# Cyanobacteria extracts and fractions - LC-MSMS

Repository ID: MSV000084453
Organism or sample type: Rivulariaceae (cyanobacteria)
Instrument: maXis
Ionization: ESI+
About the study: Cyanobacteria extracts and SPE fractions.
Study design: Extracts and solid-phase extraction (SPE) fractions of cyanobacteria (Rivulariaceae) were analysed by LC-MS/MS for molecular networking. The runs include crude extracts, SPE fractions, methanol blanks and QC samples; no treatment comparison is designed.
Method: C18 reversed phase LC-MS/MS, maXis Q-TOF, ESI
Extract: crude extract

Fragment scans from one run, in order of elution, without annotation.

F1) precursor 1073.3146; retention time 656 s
m_z 223.048 | int 0.121
m_z 284.998 | int 0.113
m_z 299.050 | int 0.323
m_z 355.062 | int 1.000
m_z 356.062 | int 0.326
m_z 357.060 | int 0.227
m_z 359.020 | int 0.321
m_z 360.021 | int 0.110
m_z 371.093 | int 0.500
m_z 372.094 | int 0.181
m_z 373.088 | int 0.108
m_z 429.083 | int 0.398
m_z 430.084 | int 0.145
m_z 445.115 | int 0.200

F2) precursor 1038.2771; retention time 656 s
m_z 149.023 | int 0.196
m_z 167.035 | int 0.189
m_z 221.068 | int 0.256
m_z 225.027 | int 0.254
m_z 239.080 | int 0.562
m_z 281.040 | int 0.238
m_z 299.051 | int 0.666
m_z 300.051 | int 0.155
m_z 355.062 | int 1.000
m_z 356.062 | int 0.338
m_z 357.060 | int 0.196
m_z 359.019 | int 0.365
m_z 415.032 | int 0.200
m_z 429.083 | int 0.269

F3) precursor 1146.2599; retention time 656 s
m_z 467.098 | int 0.227
m_z 541.119 | int 1.000
m_z 542.118 | int 0.504
m_z 543.114 | int 0.314
m_z 581.112 | int 0.318
m_z 582.114 | int 0.147
m_z 615.139 | int 0.371
m_z 616.138 | int 0.194
m_z 655.134 | int 0.115
m_z 1077.270 | int 0.727
m_z 1078.271 | int 0.679
m_z 1079.271 | int 0.657
m_z 1080.273 | int 0.440
m_z 1081.266 | int 0.219

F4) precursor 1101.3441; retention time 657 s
m_z 239.080 | int 0.227
m_z 299.052 | int 0.314
m_z 355.061 | int 0.403
m_z 356.063 | int 0.192
m_z 357.057 | int 0.166
m_z 359.022 | int 0.159
m_z 467.099 | int 0.249
m_z 541.118 | int 1.000
m_z 542.119 | int 0.321
m_z 543.116 | int 0.396
m_z 581.111 | int 0.296
m_z 615.137 | int 0.308
m_z 616.141 | int 0.148
m_z 1098.250 | int 0.161

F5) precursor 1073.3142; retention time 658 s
m_z 223.048 | int 0.137
m_z 284.997 | int 0.135
m_z 299.051 | int 0.337
m_z 355.062 | int 1.000
m_z 356.062 | int 0.371
m_z 357.060 | int 0.197
m_z 359.021 | int 0.338
m_z 360.022 | int 0.104
m_z 371.093 | int 0.448
m_z 372.094 | int 0.159
m_z 429.083 | int 0.351
m_z 430.084 | int 0.151
m_z 431.082 | int 0.109
m_z 445.114 | int 0.194

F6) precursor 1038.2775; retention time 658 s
m_z 149.023 | int 0.169
m_z 221.069 | int 0.221
m_z 225.027 | int 0.251
m_z 239.080 | int 0.523
m_z 281.039 | int 0.238
m_z 299.050 | int 0.615
m_z 300.051 | int 0.170
m_z 355.061 | int 1.000
m_z 356.063 | int 0.294
m_z 357.060 | int 0.138
m_z 359.021 | int 0.330
m_z 360.021 | int 0.158
m_z 415.032 | int 0.168
m_z 429.084 | int 0.299

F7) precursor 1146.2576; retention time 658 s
m_z 467.100 | int 0.234
m_z 541.118 | int 1.000
m_z 542.117 | int 0.396
m_z 543.118 | int 0.348
m_z 581.112 | int 0.338
m_z 582.114 | int 0.169
m_z 615.136 | int 0.353
m_z 616.139 | int 0.143
m_z 655.132 | int 0.144
m_z 1077.268 | int 0.704
m_z 1078.274 | int 0.585
m_z 1079.270 | int 0.606
m_z 1080.269 | int 0.364
m_z 1081.267 | int 0.196

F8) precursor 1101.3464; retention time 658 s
m_z 239.082 | int 0.204
m_z 355.058 | int 0.387
m_z 356.063 | int 0.169
m_z 357.058 | int 0.161
m_z 359.019 | int 0.169
m_z 429.087 | int 0.192
m_z 467.095 | int 0.337
m_z 468.102 | int 0.182
m_z 541.118 | int 1.000
m_z 542.116 | int 0.560
m_z 543.116 | int 0.284
m_z 615.138 | int 0.213
m_z 616.134 | int 0.165
m_z 1098.249 | int 0.200

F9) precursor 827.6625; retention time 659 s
m_z 104.081 | int 0.015
m_z 184.053 | int 0.028
m_z 690.592 | int 0.013
m_z 704.526 | int 0.157
m_z 705.533 | int 0.051
m_z 728.555 | int 0.011
m_z 761.601 | int 0.012
m_z 763.603 | int 0.014
m_z 824.672 | int 0.036
m_z 825.485 | int 0.012
m_z 825.577 | int 0.016
m_z 825.659 | int 0.044
m_z 825.725 | int 0.011
m_z 827.662 | int 1.000

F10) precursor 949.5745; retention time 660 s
m_z 239.078 | int 0.087
m_z 627.245 | int 0.075
m_z 629.261 | int 0.254
m_z 630.265 | int 0.070
m_z 643.201 | int 0.103
m_z 670.263 | int 0.692
m_z 671.273 | int 1.000
m_z 672.274 | int 0.264
m_z 673.276 | int 0.098
m_z 675.235 | int 0.171
m_z 907.578 | int 0.077
m_z 946.424 | int 0.099
m_z 947.442 | int 0.138
m_z 949.575 | int 0.610

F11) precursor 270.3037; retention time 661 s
m_z 97.072 | int 0.051
m_z 102.102 | int 0.034
m_z 156.961 | int 0.028
m_z 163.090 | int 0.036
m_z 184.184 | int 0.039
m_z 185.186 | int 0.034
m_z 186.203 | int 0.227
m_z 226.238 | int 0.245
m_z 227.236 | int 0.044
m_z 256.249 | int 0.033
m_z 270.302 | int 1.000

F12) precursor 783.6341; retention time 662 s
m_z 185.058 | int 0.008
m_z 424.273 | int 0.008
m_z 477.179 | int 0.011
m_z 522.380 | int 0.015
m_z 717.504 | int 0.011
m_z 728.525 | int 0.068
m_z 729.528 | int 0.014
m_z 780.635 | int 0.022
m_z 780.758 | int 0.014
m_z 781.193 | int 0.098
m_z 781.487 | int 0.010
m_z 781.574 | int 0.015
m_z 781.653 | int 0.021
m_z 783.636 | int 1.000

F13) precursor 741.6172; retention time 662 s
m_z 116.045 | int 0.073
m_z 265.241 | int 0.021
m_z 336.315 | int 0.015
m_z 380.309 | int 0.433
m_z 381.313 | int 0.130
m_z 382.316 | int 0.015
m_z 398.321 | int 0.023
m_z 439.385 | int 0.099
m_z 440.387 | int 0.034
m_z 739.613 | int 0.017
m_z 741.617 | int 1.000

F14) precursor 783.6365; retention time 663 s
m_z 311.285 | int 0.009
m_z 416.309 | int 0.007
m_z 522.380 | int 0.010
m_z 677.512 | int 0.011
m_z 717.473 | int 0.006
m_z 718.487 | int 0.006
m_z 728.526 | int 0.050
m_z 755.520 | int 0.006
m_z 780.516 | int 0.012
m_z 780.640 | int 0.019
m_z 781.192 | int 0.050
m_z 781.533 | int 0.008
m_z 781.603 | int 0.006
m_z 783.635 | int 1.000

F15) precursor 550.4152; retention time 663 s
m_z 123.092 | int 0.433
m_z 147.097 | int 0.145
m_z 151.091 | int 0.486
m_z 157.082 | int 0.107
m_z 159.096 | int 0.098
m_z 195.102 | int 0.114
m_z 217.142 | int 0.648
m_z 223.095 | int 0.128
m_z 257.176 | int 0.188
m_z 458.349 | int 0.125
m_z 459.356 | int 0.198
m_z 547.507 | int 0.324
m_z 548.516 | int 1.000
m_z 550.418 | int 0.106

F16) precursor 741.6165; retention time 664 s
m_z 116.045 | int 0.077
m_z 265.239 | int 0.023
m_z 380.309 | int 0.439
m_z 381.312 | int 0.112
m_z 398.319 | int 0.017
m_z 439.384 | int 0.091
m_z 440.387 | int 0.027
m_z 739.610 | int 0.043
m_z 741.617 | int 1.000

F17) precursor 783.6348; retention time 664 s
m_z 424.277 | int 0.008
m_z 677.513 | int 0.005
m_z 718.498 | int 0.006
m_z 728.522 | int 0.018
m_z 729.528 | int 0.010
m_z 755.486 | int 0.006
m_z 780.619 | int 0.010
m_z 781.191 | int 0.044
m_z 781.514 | int 0.007
m_z 781.627 | int 0.016
m_z 781.692 | int 0.006
m_z 783.636 | int 1.000

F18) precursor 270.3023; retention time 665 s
m_z 84.059 | int 0.040
m_z 186.203 | int 0.319
m_z 187.209 | int 0.114
m_z 226.238 | int 0.291
m_z 227.241 | int 0.044
m_z 268.248 | int 0.045
m_z 270.304 | int 1.000

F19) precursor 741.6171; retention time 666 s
m_z 116.046 | int 0.074
m_z 265.240 | int 0.021
m_z 336.316 | int 0.016
m_z 380.309 | int 0.451
m_z 381.313 | int 0.118
m_z 382.316 | int 0.015
m_z 439.385 | int 0.090
m_z 440.387 | int 0.025
m_z 739.608 | int 0.082
m_z 741.616 | int 1.000

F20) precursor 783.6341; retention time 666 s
m_z 504.365 | int 0.014
m_z 644.435 | int 0.011
m_z 717.475 | int 0.018
m_z 723.516 | int 0.015
m_z 728.526 | int 0.041
m_z 729.532 | int 0.012
m_z 730.552 | int 0.010
m_z 755.482 | int 0.016
m_z 770.581 | int 0.010
m_z 780.631 | int 0.022
m_z 781.189 | int 0.102
m_z 781.629 | int 0.033
m_z 781.727 | int 0.012
m_z 783.635 | int 1.000

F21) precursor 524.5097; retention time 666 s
m_z 280.246 | int 0.041
m_z 282.266 | int 0.088
m_z 298.260 | int 0.031
m_z 300.278 | int 0.095
m_z 452.423 | int 0.063
m_z 454.433 | int 0.098
m_z 466.443 | int 0.033
m_z 521.486 | int 0.077
m_z 522.502 | int 1.000
m_z 522.592 | int 0.052
m_z 524.516 | int 0.916

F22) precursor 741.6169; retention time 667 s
m_z 116.046 | int 0.080
m_z 265.240 | int 0.029
m_z 336.317 | int 0.017
m_z 380.309 | int 0.428
m_z 381.312 | int 0.105
m_z 382.316 | int 0.018
m_z 398.320 | int 0.013
m_z 439.385 | int 0.101
m_z 440.387 | int 0.026
m_z 739.609 | int 0.155
m_z 741.616 | int 1.000

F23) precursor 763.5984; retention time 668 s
m_z 116.045 | int 0.031
m_z 402.294 | int 0.401
m_z 403.298 | int 0.075
m_z 461.368 | int 0.052
m_z 696.597 | int 0.039
m_z 704.522 | int 1.000
m_z 705.527 | int 0.620
m_z 706.534 | int 0.139
m_z 763.602 | int 0.040

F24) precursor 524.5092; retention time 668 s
m_z 264.258 | int 0.047
m_z 268.251 | int 0.042
m_z 270.266 | int 0.061
m_z 282.268 | int 0.088
m_z 298.261 | int 0.030
m_z 300.277 | int 0.061
m_z 452.422 | int 0.074
m_z 454.433 | int 0.130
m_z 506.479 | int 0.030
m_z 521.497 | int 0.031
m_z 522.499 | int 0.973
m_z 522.597 | int 0.052
m_z 524.516 | int 1.000

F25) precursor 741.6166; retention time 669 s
m_z 116.045 | int 0.067
m_z 265.239 | int 0.024
m_z 380.309 | int 0.456
m_z 381.313 | int 0.106
m_z 398.319 | int 0.018
m_z 439.385 | int 0.090
m_z 440.386 | int 0.029
m_z 739.608 | int 0.261
m_z 741.616 | int 1.000

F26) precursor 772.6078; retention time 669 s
m_z 704.617 | int 1.000
m_z 705.621 | int 0.538
m_z 706.624 | int 0.113

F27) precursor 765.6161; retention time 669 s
m_z 116.047 | int 0.046
m_z 402.293 | int 0.240
m_z 403.296 | int 0.078
m_z 461.367 | int 0.031
m_z 696.592 | int 0.073
m_z 697.585 | int 0.037
m_z 704.524 | int 1.000
m_z 704.620 | int 0.036
m_z 705.529 | int 0.467
m_z 706.528 | int 0.098
m_z 763.599 | int 0.031
m_z 765.618 | int 0.532

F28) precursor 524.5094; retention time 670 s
m_z 270.268 | int 0.030
m_z 282.272 | int 0.065
m_z 300.279 | int 0.078
m_z 452.414 | int 0.041
m_z 454.442 | int 0.109
m_z 455.430 | int 0.041
m_z 521.491 | int 0.065
m_z 522.501 | int 1.000
m_z 522.591 | int 0.050
m_z 524.516 | int 0.804

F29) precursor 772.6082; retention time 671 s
m_z 704.617 | int 1.000
m_z 705.622 | int 0.591
m_z 706.625 | int 0.121
m_z 726.598 | int 0.051

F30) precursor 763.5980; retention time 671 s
m_z 402.293 | int 0.316
m_z 403.296 | int 0.058
m_z 461.369 | int 0.054
m_z 696.592 | int 0.076
m_z 704.524 | int 1.000
m_z 705.527 | int 0.505
m_z 706.528 | int 0.129
m_z 760.613 | int 0.030
m_z 761.595 | int 0.042
m_z 763.608 | int 0.050
